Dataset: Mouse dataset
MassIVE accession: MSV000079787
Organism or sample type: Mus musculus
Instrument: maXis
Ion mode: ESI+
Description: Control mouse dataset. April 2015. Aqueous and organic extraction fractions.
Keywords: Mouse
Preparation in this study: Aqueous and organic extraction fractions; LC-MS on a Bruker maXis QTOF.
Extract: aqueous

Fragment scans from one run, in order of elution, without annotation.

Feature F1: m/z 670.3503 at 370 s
strong (>30%): 159.112 183.112 258.106 461.286 554.251 555.270 622.025 667.336 668.343
medium (5-30%): 623.030

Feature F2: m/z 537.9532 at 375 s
strong (>30%): 129.102 136.074 175.119 201.121 536.250
medium (5-30%): 141.101 147.038 156.103 413.262 485.224

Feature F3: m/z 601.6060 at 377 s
strong (>30%): 110.070 120.080 129.101 143.080 191.084 211.143 284.169 482.266
medium (5-30%): 186.121 385.220

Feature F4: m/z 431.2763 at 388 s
strong (>30%): 431.278
medium (5-30%): 93.074 129.104 133.069 138.055 173.130 199.152 333.122 362.114 429.252

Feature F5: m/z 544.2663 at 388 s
strong (>30%): 544.266
medium (5-30%): 201.171 462.777 505.237 510.215 521.245 526.251 527.268 541.233 542.251

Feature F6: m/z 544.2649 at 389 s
strong (>30%): 544.266
medium (5-30%): 189.086 323.236 421.158 502.235 506.219 508.241 524.258 526.255 542.252

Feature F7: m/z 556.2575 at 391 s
strong (>30%): 520.240 538.253 556.256
medium (5-30%): 161.126 475.335 518.198 537.231 539.252 540.262 554.239

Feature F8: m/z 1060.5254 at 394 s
strong (>30%): 120.081 136.074 464.281 465.289 601.325 811.466 1060.526
medium (5-30%): 339.270 504.275 522.214

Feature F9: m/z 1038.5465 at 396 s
strong (>30%): 464.279 465.281 502.234 503.234 538.245 965.504 966.500 1001.523 1020.540 1038.551

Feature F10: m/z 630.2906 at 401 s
strong (>30%): 538.248
medium (5-30%): 242.143 521.256 536.221 538.745 539.250 540.254 546.278 556.263 590.242

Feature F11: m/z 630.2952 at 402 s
strong (>30%): 538.249
medium (5-30%): 339.255 502.226 513.191 520.230 539.249 540.255 544.264 556.258 557.274

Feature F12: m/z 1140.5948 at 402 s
strong (>30%): 544.268 1140.607
medium (5-30%): 120.083 197.128 200.133 464.276 502.236 545.253 608.323 664.344

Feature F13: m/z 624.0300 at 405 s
strong (>30%): 622.029
medium (5-30%): 477.990 540.005 558.017
weak (<5%): 475.995

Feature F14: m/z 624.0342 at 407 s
strong (>30%): 622.028
medium (5-30%): 477.989 540.004
weak (<5%): 393.969 558.017

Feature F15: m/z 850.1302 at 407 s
strong (>30%): 110.069 120.081 129.101 136.075 141.104 159.094 173.128 201.125
medium (5-30%): 226.124 464.276

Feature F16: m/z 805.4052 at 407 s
strong (>30%): 110.070 120.080 129.101 136.075 141.104
medium (5-30%): 185.164 186.124 312.158 360.157 464.278

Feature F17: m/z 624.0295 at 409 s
strong (>30%): 622.027
medium (5-30%): 540.005
weak (<5%): 477.989 558.014

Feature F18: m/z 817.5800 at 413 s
strong (>30%): 355.263 356.266 373.273
medium (5-30%): 120.082 129.102 159.091 337.254 374.277
weak (<5%): 245.155 357.267

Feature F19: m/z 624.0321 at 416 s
strong (>30%): 622.028
medium (5-30%): 477.988 540.004 558.016
weak (<5%): 455.986 475.991

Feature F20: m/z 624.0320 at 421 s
strong (>30%): 622.029
medium (5-30%): 540.005
weak (<5%): 393.970 477.990 558.018

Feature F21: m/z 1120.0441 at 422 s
strong (>30%): 120.079 133.060 136.073 201.121 244.092 246.107 357.137 357.168 470.224 488.205

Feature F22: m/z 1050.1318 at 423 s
strong (>30%): 120.082 136.075 226.083 227.099 229.082 244.092 357.140 357.171 358.136 488.201

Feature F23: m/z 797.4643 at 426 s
strong (>30%): 120.080 129.102 136.074 141.017 203.180 215.184 423.358 424.370 441.371 442.370

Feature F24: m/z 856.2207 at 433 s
strong (>30%): 120.082 129.101 136.074 153.101 159.086 173.093 173.129 183.112 201.125
medium (5-30%): 518.239

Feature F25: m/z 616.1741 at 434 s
strong (>30%): 557.164 616.171
medium (5-30%): 148.002 449.305 484.238 498.154 502.271 558.163 599.219 614.170

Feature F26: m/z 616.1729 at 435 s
strong (>30%): 557.162 616.174
medium (5-30%): 299.136 395.253 484.244 498.149 499.145 502.261 540.001 558.171

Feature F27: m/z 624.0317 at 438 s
strong (>30%): 622.028
medium (5-30%): 540.004
weak (<5%): 475.991 477.988 558.014 624.029

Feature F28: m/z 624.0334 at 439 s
strong (>30%): 622.028
medium (5-30%): 477.989 540.005
weak (<5%): 393.970 558.013

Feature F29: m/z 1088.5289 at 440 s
strong (>30%): 110.069 127.037 129.104 145.048 147.065 159.089 405.356 507.126 963.451 965.913

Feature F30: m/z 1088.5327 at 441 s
strong (>30%): 110.069 120.082 127.039 136.078 145.050 201.122 204.086 423.356 507.126 945.958
